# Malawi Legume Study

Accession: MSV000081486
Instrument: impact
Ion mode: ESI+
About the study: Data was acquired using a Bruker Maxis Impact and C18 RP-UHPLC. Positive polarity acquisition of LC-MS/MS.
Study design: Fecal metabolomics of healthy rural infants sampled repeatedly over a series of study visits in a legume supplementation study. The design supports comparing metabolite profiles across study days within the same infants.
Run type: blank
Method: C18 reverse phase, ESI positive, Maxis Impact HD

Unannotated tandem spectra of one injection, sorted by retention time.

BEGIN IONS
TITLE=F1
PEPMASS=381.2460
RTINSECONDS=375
102.975 3
113.136 3
121.029 3
121.061 3
133.096 3
149.024 3
165.052 3
182.148 3
209.054 4
221.146 3
257.166 3
263.234 3
319.233 3
324.396 3
349.279 3
359.282 3
363.235 3
381.246 100
END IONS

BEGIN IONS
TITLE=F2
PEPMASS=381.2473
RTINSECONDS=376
85.102 3
161.059 3
223.043 3
227.105 3
230.990 3
242.163 3
289.091 3
319.222 3
362.008 3
363.233 6
364.247 5
365.239 4
367.771 4
373.308 3
379.254 6
379.298 4
379.313 5
381.244 100
END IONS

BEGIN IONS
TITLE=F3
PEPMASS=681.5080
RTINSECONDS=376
153.052 12
277.212 9
319.227 12
327.263 11
337.097 11
337.232 60
338.239 18
353.287 35
354.286 17
366.137 9
367.263 100
368.274 27
368.295 22
369.266 12
381.243 10
384.267 10
401.239 12
679.366 18
END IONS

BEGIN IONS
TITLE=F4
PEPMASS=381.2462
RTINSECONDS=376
158.966 3
168.134 4
168.983 3
203.037 3
211.138 4
249.190 3
265.211 3
302.998 3
339.221 5
358.784 4
358.955 4
359.302 3
363.339 3
365.253 3
367.781 3
368.270 5
379.286 4
381.246 100
END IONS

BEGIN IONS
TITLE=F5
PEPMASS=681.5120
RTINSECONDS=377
179.071 9
221.154 9
337.103 12
337.236 84
338.239 14
353.289 26
359.288 10
367.261 100
368.262 12
369.280 9
370.273 10
382.247 9
383.251 12
515.419 16
515.928 8
538.518 13
679.360 17
679.392 12
END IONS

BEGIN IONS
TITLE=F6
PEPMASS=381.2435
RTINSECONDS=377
145.043 5
159.837 5
186.033 3
202.129 4
203.122 4
220.152 6
230.092 4
256.085 4
259.244 5
266.192 4
273.210 4
324.015 4
347.251 4
358.784 4
359.023 4
366.439 4
379.283 4
381.243 100
END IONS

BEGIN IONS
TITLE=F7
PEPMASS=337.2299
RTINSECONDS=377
83.047 19
125.020 52
137.062 27
151.078 17
153.050 44
154.019 17
168.987 17
179.068 100
181.095 20
193.082 37
201.040 21
240.124 18
249.181 35
263.190 24
280.241 18
291.230 24
335.223 69
335.316 26
END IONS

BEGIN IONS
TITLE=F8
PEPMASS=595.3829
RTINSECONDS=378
120.016 10
139.111 8
266.167 12
289.009 8
289.148 8
297.216 8
308.054 8
319.225 13
327.192 8
327.259 9
367.711 10
369.304 8
374.220 9
389.281 8
393.731 8
431.806 9
593.331 39
595.381 100
END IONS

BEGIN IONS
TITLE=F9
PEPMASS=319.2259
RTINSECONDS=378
142.839 1
147.121 1
193.058 1
270.044 1
277.221 1
291.776 1
300.228 1
315.330 1
317.151 1
317.216 2
319.226 100
END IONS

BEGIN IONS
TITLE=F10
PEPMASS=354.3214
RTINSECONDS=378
75.025 9
77.004 13
93.036 9
95.016 15
117.072 13
121.069 8
125.131 5
131.090 12
135.085 13
145.105 6
147.083 12
149.099 9
313.291 36
331.304 100
332.306 27
349.317 23
350.314 5
354.322 50
END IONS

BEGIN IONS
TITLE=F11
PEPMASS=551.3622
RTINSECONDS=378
172.095 5
187.011 6
218.099 5
226.121 5
241.163 6
298.347 6
298.367 8
313.027 6
425.211 6
467.158 6
507.038 5
518.400 7
548.364 9
548.418 5
549.301 6
549.670 5
549.762 5
551.357 100
END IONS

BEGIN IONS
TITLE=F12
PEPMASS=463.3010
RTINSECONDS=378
95.079 8
135.078 6
142.059 7
148.032 9
149.096 6
154.950 9
279.150 6
338.852 6
345.200 6
403.008 6
415.200 6
415.684 6
432.018 6
439.049 8
450.107 9
461.275 6
461.309 10
463.306 100
END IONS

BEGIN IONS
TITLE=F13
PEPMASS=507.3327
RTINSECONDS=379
150.971 7
168.990 10
195.004 15
197.009 7
207.143 8
219.136 8
249.102 7
325.283 10
338.275 11
340.237 11
342.193 7
343.729 9
353.310 16
358.232 8
447.267 8
504.363 12
505.285 9
507.332 100
END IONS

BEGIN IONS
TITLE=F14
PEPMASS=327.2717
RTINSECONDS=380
77.005 26
79.003 2
81.072 2
95.016 45
96.017 2
97.014 2
113.026 13
114.030 2
123.116 2
145.067 2
147.093 1
161.101 2
171.015 1
247.198 2
249.259 2
309.260 3
311.287 2
327.273 100
END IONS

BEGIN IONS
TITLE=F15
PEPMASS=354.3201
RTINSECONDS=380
75.026 12
77.005 14
93.036 13
95.015 32
97.102 4
117.075 26
131.088 18
145.105 10
147.083 6
313.296 20
314.293 9
329.297 5
331.303 100
332.306 14
349.316 14
350.321 12
352.304 4
354.319 57
END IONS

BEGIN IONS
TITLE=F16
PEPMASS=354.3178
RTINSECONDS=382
77.004 6
79.019 8
85.099 7
93.035 5
95.015 18
103.058 4
113.026 9
117.073 10
121.069 6
131.089 11
147.083 4
313.295 22
314.293 5
331.305 100
332.305 17
349.314 21
350.319 5
354.322 64
END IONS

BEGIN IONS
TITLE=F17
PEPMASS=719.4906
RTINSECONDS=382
162.983 4
184.075 11
306.277 6
308.190 5
311.067 4
343.010 5
346.147 4
355.737 5
367.264 5
376.241 5
377.222 5
383.230 4
403.236 4
465.293 5
541.249 5
634.505 5
717.391 4
719.490 100
END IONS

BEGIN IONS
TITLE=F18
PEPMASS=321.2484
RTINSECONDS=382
94.997 5
111.118 5
127.149 6
179.070 6
183.211 4
188.860 10
223.207 5
239.070 5
246.091 8
265.134 6
267.196 6
272.018 6
273.042 5
317.148 8
319.135 8
319.182 6
319.225 100
319.310 4
END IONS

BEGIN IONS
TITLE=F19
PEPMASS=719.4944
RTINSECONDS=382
117.064 4
163.176 5
184.078 9
225.025 5
233.005 5
379.241 8
386.044 5
386.777 5
387.770 4
398.294 6
409.247 5
426.242 5
545.319 5
549.327 6
638.688 5
666.273 6
717.415 7
719.490 100
END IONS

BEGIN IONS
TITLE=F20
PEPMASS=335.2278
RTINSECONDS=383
98.983 19
108.055 22
112.049 33
123.043 64
149.060 24
179.062 47
233.066 19
249.185 100
250.171 28
277.221 31
280.236 19
284.109 25
289.148 25
292.949 19
323.232 20
331.257 22
333.210 43
333.242 66
END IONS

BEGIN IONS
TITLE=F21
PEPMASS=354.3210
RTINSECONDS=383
77.005 8
93.035 6
95.016 16
97.101 6
117.073 6
121.068 4
131.090 12
147.083 4
295.281 4
313.240 3
313.297 22
314.304 4
331.304 100
332.307 18
333.309 3
349.316 20
350.316 5
354.319 54
END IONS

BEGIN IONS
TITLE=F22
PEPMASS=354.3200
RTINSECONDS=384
75.025 13
77.004 13
93.035 12
95.016 26
117.075 25
131.089 10
137.133 5
145.110 8
147.084 11
149.097 5
169.193 6
313.295 20
314.296 6
331.304 100
332.305 13
333.310 6
349.309 16
354.320 55
END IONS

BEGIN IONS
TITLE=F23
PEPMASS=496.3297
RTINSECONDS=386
106.052 3
121.100 3
157.104 3
184.077 5
190.087 4
261.056 3
296.190 3
313.277 6
322.701 3
333.247 4
359.250 4
389.953 3
405.265 4
433.239 4
452.225 5
454.180 3
488.652 5
496.330 100
END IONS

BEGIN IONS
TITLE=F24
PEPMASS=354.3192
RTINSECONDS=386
75.026 4
77.004 5
79.020 6
93.036 11
95.015 10
113.028 4
117.074 7
131.089 10
135.082 4
147.083 6
313.295 26
314.299 8
331.304 100
332.307 20
333.308 4
349.315 12
350.323 5
354.321 57
END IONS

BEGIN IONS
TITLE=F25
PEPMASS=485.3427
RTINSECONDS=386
117.090 78
140.067 44
156.114 22
175.129 57
220.068 19
299.253 44
313.275 100
314.279 43
328.263 18
331.203 25
357.681 19
359.280 18
368.288 18
408.044 19
454.210 22
465.720 18
483.280 23
483.314 18
END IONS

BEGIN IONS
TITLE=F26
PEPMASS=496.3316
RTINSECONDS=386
95.014 3
135.118 3
155.021 3
193.055 2
201.068 3
207.085 2
244.170 2
335.212 3
338.708 3
365.262 4
367.181 3
419.201 3
443.394 3
456.216 3
466.047 2
493.314 3
494.313 3
496.331 100
END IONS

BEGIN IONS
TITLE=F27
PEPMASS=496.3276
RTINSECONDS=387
97.062 5
99.045 3
146.080 3
182.085 3
185.074 7
213.077 3
215.192 4
254.141 4
263.057 4
263.247 4
273.138 4
339.254 4
366.268 3
401.250 4
473.200 5
493.316 6
494.328 5
496.333 100
END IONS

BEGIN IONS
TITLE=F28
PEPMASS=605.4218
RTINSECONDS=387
155.106 7
208.108 8
243.283 6
273.867 8
291.057 8
337.106 7
346.203 6
354.207 8
364.749 7
367.261 6
378.762 8
399.931 8
512.241 12
589.355 6
602.422 8
603.106 8
603.309 8
605.425 100
END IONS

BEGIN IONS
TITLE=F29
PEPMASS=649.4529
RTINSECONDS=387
109.027 11
153.007 19
155.019 12
171.018 16
173.010 19
241.115 9
317.064 47
323.259 10
333.236 9
337.232 35
368.260 11
388.257 12
403.268 9
486.398 14
486.898 10
590.371 11
635.522 9
649.455 100
END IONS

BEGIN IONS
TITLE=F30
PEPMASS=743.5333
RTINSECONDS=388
143.016 13
367.266 100
368.268 34
369.257 5
369.276 6
381.364 4
395.295 10
396.301 6
397.241 9
399.173 5
399.215 6
399.255 69
400.258 12
401.258 4
415.257 6
417.255 4
740.358 5
741.479 7
END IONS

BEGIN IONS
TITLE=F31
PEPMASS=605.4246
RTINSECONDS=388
163.133 7
189.006 6
222.142 7
257.270 7
279.203 7
283.256 8
299.165 6
338.232 7
354.187 7
434.141 7
440.303 7
451.373 6
518.236 6
569.289 7
572.338 6
603.405 6
603.479 6
605.425 100
END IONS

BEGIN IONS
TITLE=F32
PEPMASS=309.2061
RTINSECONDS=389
81.067 13
93.038 7
95.015 7
121.009 9
154.949 8
155.021 15
161.103 22
171.014 21
173.100 9
180.113 9
181.045 8
221.097 12
225.116 7
246.138 8
269.154 7
307.214 42
307.699 8
309.202 100
END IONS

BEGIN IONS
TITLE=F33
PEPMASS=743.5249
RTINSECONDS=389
125.022 9
143.016 19
177.018 7
199.046 11
367.264 100
368.268 31
369.271 13
395.298 11
396.314 11
397.234 13
397.286 6
398.248 6
399.253 58
400.256 15
401.250 11
408.263 6
443.277 8
684.428 8
END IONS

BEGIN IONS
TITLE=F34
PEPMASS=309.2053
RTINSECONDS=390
95.016 2
118.079 2
131.003 2
137.010 3
147.089 3
169.168 2
171.017 4
223.106 3
223.134 2
251.209 2
256.015 2
276.917 3
293.227 2
307.077 2
307.221 5
307.254 4
307.305 3
309.203 100
END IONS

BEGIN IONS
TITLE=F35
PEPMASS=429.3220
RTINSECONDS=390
139.111 2
157.006 2
177.047 2
184.953 2
265.023 2
279.045 2
283.211 2
327.273 2
369.087 3
373.222 2
383.188 2
401.245 6
402.243 2
413.268 2
427.275 2
427.313 3
427.709 2
429.321 100
END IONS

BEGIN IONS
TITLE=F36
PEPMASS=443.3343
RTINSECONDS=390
98.035 3
98.056 4
98.917 3
155.016 4
165.105 3
166.994 3
168.994 3
185.139 4
201.185 3
229.008 3
273.114 3
276.171 4
291.280 4
297.244 5
322.099 3
400.730 5
441.328 9
443.334 100
END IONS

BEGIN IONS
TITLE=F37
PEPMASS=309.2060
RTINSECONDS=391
77.010 3
97.105 3
121.023 5
123.116 4
173.137 3
193.125 3
221.144 3
222.815 3
223.120 6
239.112 8
262.162 3
278.174 3
285.229 3
289.257 3
297.176 3
307.213 16
307.268 7
309.204 100
END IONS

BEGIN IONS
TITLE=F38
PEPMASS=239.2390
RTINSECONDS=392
81.065 5
91.057 6
115.096 5
124.126 6
125.134 5
133.104 5
195.138 5
203.175 5
204.125 6
213.162 6
215.879 6
216.128 7
217.126 11
218.105 6
219.114 8
221.156 6
231.105 7
239.238 100
END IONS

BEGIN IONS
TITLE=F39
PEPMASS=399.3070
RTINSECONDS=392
85.103 2
111.118 2
173.024 3
191.030 3
221.949 4
244.978 2
309.281 2
312.673 3
331.209 2
334.136 2
365.250 3
367.793 3
367.996 2
368.275 2
376.961 3
397.293 5
397.321 4
399.312 100
END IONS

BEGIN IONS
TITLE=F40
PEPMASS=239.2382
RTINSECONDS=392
81.072 5
85.100 11
109.103 6
115.093 8
124.077 8
135.117 7
137.132 6
161.012 4
176.984 6
181.158 5
191.021 7
208.148 6
211.211 6
215.177 5
216.191 10
226.120 6
226.169 4
239.240 100
END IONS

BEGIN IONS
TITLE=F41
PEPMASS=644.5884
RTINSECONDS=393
121.015 12
137.010 24
153.004 31
154.004 9
155.020 26
156.023 8
171.014 100
172.019 8
173.013 26
312.246 9
317.063 19
367.278 10
391.305 25
392.316 19
405.281 10
603.487 10
636.853 8
644.596 65
END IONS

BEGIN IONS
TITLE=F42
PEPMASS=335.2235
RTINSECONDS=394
91.054 15
151.096 27
165.050 51
166.054 24
179.122 13
193.126 20
204.076 19
234.027 17
241.221 15
250.123 14
263.227 16
277.181 14
279.192 14
281.147 16
323.282 15
332.053 18
333.337 41
335.224 100
END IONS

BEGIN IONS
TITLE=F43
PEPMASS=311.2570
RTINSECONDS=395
87.029 9
96.088 9
111.076 10
138.075 10
141.100 17
147.086 16
161.103 12
165.099 9
172.015 11
227.213 11
228.112 10
254.312 11
259.219 9
269.716 9
280.195 14
309.205 18
309.344 12
311.253 100
END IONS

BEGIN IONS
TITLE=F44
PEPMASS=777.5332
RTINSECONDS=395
173.030 5
184.068 8
249.229 5
285.146 5
353.241 5
368.275 12
369.272 7
406.295 8
426.137 5
427.333 5
432.258 6
435.303 6
483.305 5
609.282 7
653.438 8
678.429 6
720.419 6
777.530 100
END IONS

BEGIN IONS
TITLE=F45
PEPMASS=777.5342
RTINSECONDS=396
121.083 7
131.089 6
160.112 6
232.223 9
233.186 7
305.217 6
350.689 8
372.234 7
401.241 6
402.241 8
405.210 8
465.219 6
522.674 7
627.381 6
676.318 6
735.482 18
775.306 6
777.532 100
END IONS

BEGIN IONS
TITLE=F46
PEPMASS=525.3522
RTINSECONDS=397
88.041 10
89.060 8
117.091 10
133.085 13
240.128 9
331.312 10
341.299 14
357.271 23
357.772 10
367.278 17
368.784 10
373.287 10
507.444 9
509.406 21
510.407 11
522.595 8
523.344 18
525.354 100
END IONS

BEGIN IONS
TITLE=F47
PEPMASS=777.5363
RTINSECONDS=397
184.075 5
207.029 5
219.103 6
221.095 4
238.052 5
331.221 6
389.254 4
401.240 7
411.266 7
445.141 6
451.320 4
719.417 8
735.495 14
750.464 5
758.500 5
773.421 5
775.596 5
777.531 100
END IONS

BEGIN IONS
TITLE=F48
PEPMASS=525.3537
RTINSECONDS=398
186.126 5
250.132 7
260.051 4
327.207 5
339.286 7
341.302 14
357.261 5
357.771 6
366.255 6
366.781 5
367.277 12
367.778 5
381.148 5
509.399 9
522.345 9
523.321 7
523.603 7
525.352 100
END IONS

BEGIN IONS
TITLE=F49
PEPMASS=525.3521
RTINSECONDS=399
81.030 4
106.048 4
222.149 3
241.088 3
320.890 3
341.309 19
342.314 4
357.284 3
357.769 6
358.272 7
358.780 5
366.273 3
509.407 5
522.343 4
523.175 5
523.266 3
523.365 3
525.352 100
END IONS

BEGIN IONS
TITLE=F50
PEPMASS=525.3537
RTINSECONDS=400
106.051 5
109.100 4
341.308 9
342.301 3
354.309 3
357.262 3
357.765 3
358.278 3
362.266 4
366.272 5
367.285 5
367.778 7
387.262 3
424.269 3
509.400 3
522.351 5
523.343 5
525.353 100
END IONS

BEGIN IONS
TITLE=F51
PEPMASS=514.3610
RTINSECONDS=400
81.031 59
117.090 100
148.911 10
157.104 10
175.134 12
186.128 31
212.961 13
221.154 10
273.196 12
291.221 14
339.274 12
350.293 12
359.287 19
368.291 28
368.786 24
369.291 13
389.255 18
511.392 10
END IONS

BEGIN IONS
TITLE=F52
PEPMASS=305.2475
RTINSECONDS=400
121.013 2
137.002 2
153.001 6
153.121 2
155.017 2
155.943 2
171.015 20
172.016 2
177.122 2
180.130 3
223.137 2
239.129 3
271.903 2
287.248 3
299.885 2
303.186 4
303.225 5
305.248 100
END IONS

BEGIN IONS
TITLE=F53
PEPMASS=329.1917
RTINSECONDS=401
77.005 42
81.072 6
83.085 6
95.015 100
96.013 7
113.025 16
117.035 8
153.002 5
171.015 15
173.105 5
223.114 6
231.179 6
239.237 5
246.195 6
249.257 17
307.210 12
309.275 5
327.272 98
END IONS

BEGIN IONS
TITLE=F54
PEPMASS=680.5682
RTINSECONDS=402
221.150 20
233.142 29
337.238 23
347.258 16
350.272 16
353.282 57
359.283 38
359.782 23
367.268 63
368.289 100
368.789 56
515.428 66
515.929 78
516.419 30
535.948 23
538.524 16
677.476 21
678.475 24
END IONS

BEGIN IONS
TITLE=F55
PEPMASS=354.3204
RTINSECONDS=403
75.025 7
77.005 11
93.036 6
95.015 16
113.027 4
117.073 11
121.067 7
131.089 15
147.084 9
149.101 6
263.241 6
313.293 29
314.297 8
331.303 100
332.307 28
349.315 20
350.315 6
354.320 56
END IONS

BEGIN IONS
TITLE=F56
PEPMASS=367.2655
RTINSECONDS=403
123.121 2
169.107 2
205.133 2
218.990 2
221.145 3
268.169 2
285.175 2
289.138 2
298.330 2
309.168 2
322.380 2
324.692 3
327.267 3
344.270 2
363.998 2
365.129 5
365.257 6
367.265 100
END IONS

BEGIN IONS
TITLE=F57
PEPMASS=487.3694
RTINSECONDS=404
80.948 4
90.049 2
140.070 5
142.943 2
148.048 2
196.019 2
214.079 2
239.237 2
313.232 3
313.274 34
314.280 6
319.138 2
367.272 2
436.182 2
469.345 3
485.273 2
485.369 3
487.363 100
END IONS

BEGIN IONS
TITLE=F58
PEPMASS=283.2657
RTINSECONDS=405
81.070 9
83.085 4
95.018 4
95.086 5
107.086 9
109.103 5
111.082 6
115.074 6
136.931 4
149.144 5
183.122 4
186.118 5
245.065 4
247.245 7
248.240 4
250.142 4
265.254 7
283.265 100
END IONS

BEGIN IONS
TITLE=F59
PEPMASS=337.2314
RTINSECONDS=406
91.053 7
125.021 100
139.038 20
149.132 8
158.969 8
195.079 8
266.962 13
277.213 8
295.197 8
300.744 8
304.865 10
317.747 9
332.866 10
334.696 11
335.181 9
335.224 13
335.304 23
337.236 31
END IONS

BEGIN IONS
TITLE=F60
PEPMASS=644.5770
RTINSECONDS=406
121.016 12
137.010 16
139.025 8
153.003 39
155.019 37
156.021 5
171.015 100
172.015 18
193.070 5
317.064 9
389.297 6
391.311 34
392.312 14
407.305 7
408.326 5
477.366 7
508.506 5
641.563 11
END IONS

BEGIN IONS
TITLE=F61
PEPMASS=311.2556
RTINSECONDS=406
76.999 3
107.087 4
111.043 5
114.089 5
139.146 4
141.127 6
147.086 5
168.982 4
183.109 5
221.115 4
231.090 3
236.925 5
237.114 4
245.230 3
294.215 4
301.253 3
309.198 5
311.257 100
END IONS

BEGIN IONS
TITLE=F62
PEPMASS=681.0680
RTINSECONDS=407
171.013 10
242.144 11
337.237 36
338.251 11
353.287 96
354.287 11
359.788 12
360.286 11
360.791 11
367.266 100
368.284 43
368.794 31
515.427 25
515.924 74
516.394 12
516.432 32
538.531 13
679.455 18
END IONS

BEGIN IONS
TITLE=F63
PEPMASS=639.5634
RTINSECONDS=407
121.015 6
137.009 26
138.013 6
153.005 9
155.022 29
171.015 100
172.017 6
241.105 7
309.235 10
311.260 10
335.745 6
391.262 6
391.311 15
405.288 6
407.304 30
461.261 7
637.430 7
639.557 53
END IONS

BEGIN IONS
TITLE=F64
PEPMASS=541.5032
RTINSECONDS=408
83.083 5
117.087 12
163.115 6
184.097 5
206.139 7
212.146 6
240.175 7
290.161 6
299.122 6
317.135 5
328.745 7
366.208 6
366.708 5
369.251 6
379.265 8
497.305 7
539.311 15
541.502 100
END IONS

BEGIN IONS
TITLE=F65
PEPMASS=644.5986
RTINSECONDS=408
121.013 26
137.008 25
139.023 21
153.004 44
155.019 41
156.021 11
171.014 100
172.017 11
173.001 13
332.266 14
367.262 15
391.307 75
392.308 21
393.308 11
407.301 34
408.305 11
641.553 13
644.596 76
END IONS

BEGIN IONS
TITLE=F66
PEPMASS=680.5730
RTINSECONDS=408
125.023 18
221.150 27
337.232 34
350.275 14
353.287 96
354.292 21
359.286 39
359.784 19
360.788 15
367.266 100
368.281 56
368.789 16
369.287 46
515.424 68
515.929 81
516.427 17
539.532 15
678.383 13
END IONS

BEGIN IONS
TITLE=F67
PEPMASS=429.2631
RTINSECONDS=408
81.072 15
171.016 9
221.036 10
221.996 13
242.119 10
251.230 11
265.177 12
303.012 9
317.146 15
325.329 13
357.224 14
401.257 11
407.303 38
408.318 12
409.288 11
427.255 13
427.306 28
429.263 100
END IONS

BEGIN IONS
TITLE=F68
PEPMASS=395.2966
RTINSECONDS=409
80.944 6
167.113 6
203.149 6
239.073 6
240.157 6
243.938 5
248.858 5
259.226 6
333.304 6
339.013 5
347.188 6
353.285 11
354.284 11
369.794 8
370.300 6
393.195 6
393.279 8
395.295 100
END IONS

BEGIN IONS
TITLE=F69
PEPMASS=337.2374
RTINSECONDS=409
123.043 11
124.976 9
125.022 100
126.021 12
139.040 7
143.030 7
161.007 7
200.143 8
249.223 6
273.958 8
278.285 9
280.164 6
282.086 8
293.219 9
304.014 8
328.250 6
335.303 21
337.238 85
END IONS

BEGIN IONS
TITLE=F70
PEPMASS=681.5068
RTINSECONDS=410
171.020 11
242.143 14
337.236 63
338.238 17
353.289 78
359.290 14
359.789 35
367.224 12
367.263 100
368.266 58
368.287 46
368.787 35
515.428 40
515.926 66
516.428 40
516.922 10
517.418 13
679.448 13
END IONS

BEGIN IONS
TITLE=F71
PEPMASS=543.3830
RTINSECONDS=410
81.029 11
117.093 14
118.033 6
123.120 6
140.074 6
173.134 6
175.135 15
186.125 16
196.100 7
215.143 12
244.168 16
289.214 8
354.309 6
354.675 6
447.313 9
541.348 7
541.391 7
541.500 100
END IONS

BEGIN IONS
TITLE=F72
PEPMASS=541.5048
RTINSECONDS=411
85.066 6
100.081 5
115.857 8
117.092 34
135.101 6
175.135 9
183.015 6
186.127 21
233.177 9
255.158 10
368.711 5
425.349 5
448.307 7
485.116 7
497.279 9
514.403 5
539.309 6
541.504 100
END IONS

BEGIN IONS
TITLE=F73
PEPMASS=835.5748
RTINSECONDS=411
137.101 5
184.071 5
212.140 6
265.275 5
469.292 5
489.261 5
523.236 4
573.208 5
591.289 5
773.177 5
794.513 4
806.136 5
810.891 4
813.300 5
831.864 6
833.425 6
833.488 5
835.580 100
END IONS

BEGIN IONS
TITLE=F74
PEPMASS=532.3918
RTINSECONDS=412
108.084 7
115.076 7
117.091 100
133.083 9
146.112 16
147.113 5
175.133 53
204.156 11
233.175 26
234.178 6
254.153 6
359.281 5
367.285 10
368.290 13
515.429 10
515.923 11
529.377 6
530.381 6
END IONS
